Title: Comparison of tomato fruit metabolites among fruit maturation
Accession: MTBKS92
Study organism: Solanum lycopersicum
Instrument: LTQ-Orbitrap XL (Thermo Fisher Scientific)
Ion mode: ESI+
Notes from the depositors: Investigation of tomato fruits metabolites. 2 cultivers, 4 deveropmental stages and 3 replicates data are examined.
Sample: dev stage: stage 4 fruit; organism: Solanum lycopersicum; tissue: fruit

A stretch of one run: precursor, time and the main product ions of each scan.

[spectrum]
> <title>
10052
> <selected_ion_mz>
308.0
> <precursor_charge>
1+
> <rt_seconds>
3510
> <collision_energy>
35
[201.8, 145]
[207.9, 28]
[209.0, 39]
[243.9, 496]
[244.9, 76]
[265.8, 363]
[279.9, 838]
[281.0, 29]
[290.0, 68]
[307.9, 1000]

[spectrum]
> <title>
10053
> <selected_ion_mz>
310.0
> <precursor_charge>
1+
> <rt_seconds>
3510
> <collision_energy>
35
[202.0, 46]
[203.8, 79]
[208.0, 28]
[209.0, 32]
[243.9, 125]
[246.0, 317]
[247.0, 40]
[267.8, 392]
[282.0, 832]
[292.0, 142]
[309.9, 1000]

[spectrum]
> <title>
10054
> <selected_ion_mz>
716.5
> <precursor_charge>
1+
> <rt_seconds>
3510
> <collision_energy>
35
[503.2, 76]
[575.4, 1000]

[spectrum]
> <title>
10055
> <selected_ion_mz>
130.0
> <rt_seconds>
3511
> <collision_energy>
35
[83.8, 254]
[101.9, 8]
[129.9, 1000]

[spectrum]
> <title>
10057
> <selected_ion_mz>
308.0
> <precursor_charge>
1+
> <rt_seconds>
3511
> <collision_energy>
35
[201.8, 101]
[207.9, 34]
[209.0, 47]
[243.9, 465]
[245.0, 95]
[265.8, 391]
[279.9, 849]
[290.0, 66]
[307.9, 1000]

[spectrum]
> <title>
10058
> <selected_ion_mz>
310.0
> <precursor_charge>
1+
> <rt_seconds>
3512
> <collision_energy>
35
[201.9, 38]
[203.9, 75]
[244.0, 162]
[245.9, 327]
[247.0, 40]
[267.9, 364]
[281.9, 914]
[292.0, 154]
[309.9, 1000]

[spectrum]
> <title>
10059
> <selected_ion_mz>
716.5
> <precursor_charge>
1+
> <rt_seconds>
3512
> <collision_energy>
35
[503.2, 114]
[575.3, 1000]

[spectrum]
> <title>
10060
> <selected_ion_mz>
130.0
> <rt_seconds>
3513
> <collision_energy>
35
[83.8, 247]
[129.8, 1000]

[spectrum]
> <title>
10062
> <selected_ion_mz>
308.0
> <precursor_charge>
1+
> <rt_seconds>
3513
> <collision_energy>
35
[201.8, 105]
[208.1, 37]
[208.9, 35]
[244.0, 429]
[244.9, 59]
[265.8, 327]
[280.0, 827]
[290.0, 80]
[307.9, 1000]

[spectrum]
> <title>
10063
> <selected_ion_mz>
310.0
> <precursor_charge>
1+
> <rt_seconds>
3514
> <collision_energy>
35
[201.9, 39]
[203.9, 69]
[209.0, 35]
[243.9, 138]
[245.4, 50]
[246.0, 253]
[267.9, 374]
[281.9, 863]
[291.9, 143]
[309.9, 1000]

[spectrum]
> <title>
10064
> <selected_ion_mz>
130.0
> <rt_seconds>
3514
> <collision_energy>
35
[83.8, 256]
[101.9, 9]
[111.9, 8]
[129.8, 1000]

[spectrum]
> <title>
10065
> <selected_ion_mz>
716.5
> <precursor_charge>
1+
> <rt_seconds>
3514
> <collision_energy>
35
[503.2, 145]
[575.4, 1000]

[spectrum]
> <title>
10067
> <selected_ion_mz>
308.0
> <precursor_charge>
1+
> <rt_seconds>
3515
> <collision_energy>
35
[201.9, 123]
[207.9, 33]
[243.9, 429]
[244.9, 57]
[265.8, 366]
[279.9, 790]
[290.0, 67]
[307.9, 1000]

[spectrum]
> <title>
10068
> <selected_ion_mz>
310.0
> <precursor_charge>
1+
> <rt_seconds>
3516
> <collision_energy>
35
[202.0, 50]
[203.8, 86]
[209.0, 30]
[243.9, 152]
[245.9, 303]
[246.9, 46]
[267.9, 388]
[281.9, 898]
[292.0, 147]
[309.9, 1000]

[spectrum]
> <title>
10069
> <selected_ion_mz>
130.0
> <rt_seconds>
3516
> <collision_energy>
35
[83.8, 259]
[129.8, 1000]

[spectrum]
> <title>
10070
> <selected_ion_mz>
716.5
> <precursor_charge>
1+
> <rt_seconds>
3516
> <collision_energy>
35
[503.2, 215]
[575.4, 1000]

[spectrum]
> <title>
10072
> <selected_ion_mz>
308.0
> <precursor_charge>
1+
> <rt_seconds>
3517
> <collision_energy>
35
[174.9, 22]
[201.9, 126]
[208.0, 37]
[209.0, 35]
[243.9, 416]
[244.9, 61]
[265.9, 328]
[279.9, 742]
[290.1, 67]
[307.9, 1000]

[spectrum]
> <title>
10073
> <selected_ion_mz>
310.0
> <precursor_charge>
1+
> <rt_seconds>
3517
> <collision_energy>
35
[113.8, 26]
[201.8, 30]
[203.9, 76]
[208.0, 26]
[208.9, 27]
[244.0, 147]
[245.9, 307]
[247.1, 34]
[267.8, 364]
[281.9, 810]
[292.1, 111]
[309.9, 1000]

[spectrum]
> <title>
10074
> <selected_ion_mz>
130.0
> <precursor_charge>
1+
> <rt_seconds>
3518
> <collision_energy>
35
[83.8, 264]
[129.8, 1000]

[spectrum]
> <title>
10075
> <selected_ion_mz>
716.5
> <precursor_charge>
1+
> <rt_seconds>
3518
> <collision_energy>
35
[503.2, 266]
[575.4, 1000]

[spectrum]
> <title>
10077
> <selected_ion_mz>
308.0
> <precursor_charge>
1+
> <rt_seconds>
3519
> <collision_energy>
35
[201.8, 117]
[208.1, 29]
[209.1, 24]
[243.9, 484]
[245.0, 66]
[265.9, 344]
[279.9, 754]
[290.1, 73]
[307.9, 1000]

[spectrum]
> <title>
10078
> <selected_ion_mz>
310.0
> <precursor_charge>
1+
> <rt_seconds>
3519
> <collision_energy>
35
[201.9, 45]
[203.8, 90]
[208.0, 29]
[209.0, 30]
[243.9, 133]
[245.9, 306]
[247.0, 38]
[267.8, 389]
[281.9, 839]
[292.1, 152]
[309.9, 1000]

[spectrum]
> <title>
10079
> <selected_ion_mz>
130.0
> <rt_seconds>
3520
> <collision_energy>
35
[83.9, 278]
[129.8, 1000]

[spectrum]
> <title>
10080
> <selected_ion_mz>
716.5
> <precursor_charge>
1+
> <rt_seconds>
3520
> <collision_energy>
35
[503.2, 302]
[575.4, 1000]

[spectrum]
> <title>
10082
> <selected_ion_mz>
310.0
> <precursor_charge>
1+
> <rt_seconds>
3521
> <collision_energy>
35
[201.9, 29]
[204.0, 82]
[208.9, 28]
[244.0, 152]
[245.9, 310]
[247.0, 48]
[267.9, 337]
[281.9, 850]
[292.0, 160]
[309.9, 1000]

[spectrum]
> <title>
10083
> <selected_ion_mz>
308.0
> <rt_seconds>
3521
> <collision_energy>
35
[201.9, 109]
[208.0, 29]
[208.9, 33]
[243.9, 404]
[245.0, 68]
[265.9, 359]
[279.8, 807]
[290.1, 90]
[307.9, 1000]

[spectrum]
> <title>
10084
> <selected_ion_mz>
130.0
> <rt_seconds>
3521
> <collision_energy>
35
[83.8, 259]
[129.8, 1000]

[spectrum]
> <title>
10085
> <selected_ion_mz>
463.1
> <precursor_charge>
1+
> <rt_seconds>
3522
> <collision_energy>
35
[148.8, 59]
[154.7, 40]
[166.8, 42]
[220.8, 34]
[222.9, 218]
[252.8, 31]
[281.1, 117]
[296.9, 207]
[363.0, 65]
[370.8, 279]
[379.0, 31]
[386.4, 34]
[391.3, 31]
[405.1, 84]
[408.9, 37]
[413.6, 59]
[417.1, 63]
[419.0, 36]
[421.7, 51]
[444.3, 83]
[445.1, 1000]
[454.1, 34]
[463.2, 46]

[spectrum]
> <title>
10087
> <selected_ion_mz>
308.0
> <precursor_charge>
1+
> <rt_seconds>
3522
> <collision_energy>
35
[202.0, 141]
[207.9, 34]
[209.0, 31]
[244.0, 456]
[245.0, 53]
[265.8, 369]
[279.9, 824]
[280.8, 26]
[290.1, 73]
[307.9, 1000]

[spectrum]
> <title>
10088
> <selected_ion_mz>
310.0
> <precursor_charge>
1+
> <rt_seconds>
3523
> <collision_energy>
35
[202.0, 37]
[203.9, 81]
[243.9, 150]
[244.9, 39]
[245.9, 290]
[247.0, 54]
[267.8, 421]
[281.9, 906]
[292.0, 186]
[309.9, 1000]

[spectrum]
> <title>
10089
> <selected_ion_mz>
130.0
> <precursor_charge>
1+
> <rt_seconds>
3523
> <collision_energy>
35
[83.8, 262]
[111.9, 8]
[129.8, 1000]

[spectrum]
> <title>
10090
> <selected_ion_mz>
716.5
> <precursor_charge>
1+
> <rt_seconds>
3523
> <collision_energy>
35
[503.3, 438]
[575.4, 1000]

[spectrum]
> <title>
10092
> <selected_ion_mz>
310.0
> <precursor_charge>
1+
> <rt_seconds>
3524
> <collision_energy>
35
[201.9, 45]
[203.9, 109]
[208.0, 33]
[209.0, 31]
[244.0, 145]
[245.3, 49]
[246.0, 273]
[246.9, 47]
[267.9, 340]
[281.9, 899]
[292.0, 131]
[309.9, 1000]

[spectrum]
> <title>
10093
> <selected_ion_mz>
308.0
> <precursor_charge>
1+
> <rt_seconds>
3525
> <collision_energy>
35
[201.9, 128]
[208.0, 33]
[209.0, 43]
[243.9, 477]
[244.9, 76]
[265.9, 385]
[279.9, 879]
[290.0, 92]
[307.9, 1000]

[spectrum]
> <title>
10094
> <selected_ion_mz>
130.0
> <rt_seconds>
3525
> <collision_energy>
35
[83.8, 269]
[129.8, 1000]

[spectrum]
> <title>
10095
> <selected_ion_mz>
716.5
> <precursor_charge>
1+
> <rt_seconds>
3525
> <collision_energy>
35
[503.2, 551]
[575.4, 1000]
[699.2, 34]

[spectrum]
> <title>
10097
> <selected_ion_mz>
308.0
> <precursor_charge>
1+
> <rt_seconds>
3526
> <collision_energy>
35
[202.0, 122]
[208.1, 37]
[209.0, 30]
[243.9, 511]
[245.0, 69]
[265.9, 399]
[279.9, 843]
[281.0, 26]
[290.1, 86]
[307.9, 1000]

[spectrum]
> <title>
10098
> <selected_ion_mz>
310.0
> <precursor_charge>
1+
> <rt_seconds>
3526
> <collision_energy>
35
[201.9, 41]
[203.9, 64]
[209.0, 30]
[244.0, 151]
[245.9, 325]
[247.0, 39]
[267.8, 325]
[281.9, 872]
[292.1, 169]
[309.9, 1000]

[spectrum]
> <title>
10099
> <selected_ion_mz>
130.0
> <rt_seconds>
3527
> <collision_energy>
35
[83.8, 252]
[129.8, 1000]

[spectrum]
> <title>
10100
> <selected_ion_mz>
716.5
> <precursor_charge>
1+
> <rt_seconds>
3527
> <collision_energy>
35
[503.2, 583]
[575.3, 1000]
[699.0, 39]

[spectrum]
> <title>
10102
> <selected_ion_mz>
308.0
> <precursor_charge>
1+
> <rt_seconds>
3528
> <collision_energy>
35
[201.9, 122]
[208.0, 25]
[209.0, 39]
[244.0, 438]
[245.0, 66]
[265.9, 348]
[279.9, 803]
[290.0, 84]
[307.9, 1000]

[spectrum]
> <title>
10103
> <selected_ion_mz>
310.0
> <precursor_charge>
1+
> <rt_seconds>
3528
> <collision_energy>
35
[201.8, 38]
[203.9, 84]
[243.9, 123]
[245.3, 41]
[245.9, 289]
[247.0, 59]
[267.9, 326]
[281.9, 832]
[292.1, 164]
[309.9, 1000]

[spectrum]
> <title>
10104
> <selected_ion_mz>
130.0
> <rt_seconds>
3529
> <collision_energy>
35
[83.8, 263]
[129.8, 1000]

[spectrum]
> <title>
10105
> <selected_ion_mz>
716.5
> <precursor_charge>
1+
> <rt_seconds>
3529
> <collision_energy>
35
[503.2, 605]
[575.4, 1000]
[699.1, 42]

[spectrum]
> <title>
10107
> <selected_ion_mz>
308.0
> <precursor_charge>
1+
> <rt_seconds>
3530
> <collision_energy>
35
[174.9, 30]
[201.9, 136]
[208.0, 36]
[209.1, 38]
[243.9, 431]
[245.1, 53]
[265.8, 364]
[279.9, 713]
[289.6, 22]
[290.2, 67]
[307.9, 1000]

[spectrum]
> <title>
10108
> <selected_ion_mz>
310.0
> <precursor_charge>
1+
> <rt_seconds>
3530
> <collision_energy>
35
[202.0, 37]
[203.9, 70]
[209.0, 35]
[243.9, 156]
[245.9, 309]
[247.0, 46]
[267.9, 368]
[281.9, 844]
[292.0, 139]
[309.8, 1000]

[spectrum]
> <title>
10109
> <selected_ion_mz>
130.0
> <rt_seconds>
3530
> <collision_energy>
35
[83.8, 275]
[129.9, 1000]

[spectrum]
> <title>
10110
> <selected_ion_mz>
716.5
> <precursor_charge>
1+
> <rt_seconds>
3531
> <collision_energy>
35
[503.2, 626]
[575.3, 1000]
[699.0, 34]

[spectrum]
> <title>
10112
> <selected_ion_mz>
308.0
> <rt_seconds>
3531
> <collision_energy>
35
[201.8, 106]
[208.0, 36]
[209.0, 28]
[243.9, 406]
[244.9, 59]
[265.8, 340]
[279.9, 791]
[290.1, 66]
[307.9, 1000]

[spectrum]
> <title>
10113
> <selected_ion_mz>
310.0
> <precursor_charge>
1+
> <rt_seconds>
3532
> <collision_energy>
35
[201.9, 34]
[203.9, 77]
[208.1, 30]
[244.0, 137]
[245.8, 344]
[247.0, 35]
[267.8, 385]
[281.9, 912]
[292.0, 142]
[309.9, 1000]

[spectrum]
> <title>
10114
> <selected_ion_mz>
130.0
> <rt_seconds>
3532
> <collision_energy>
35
[83.8, 258]
[129.8, 1000]
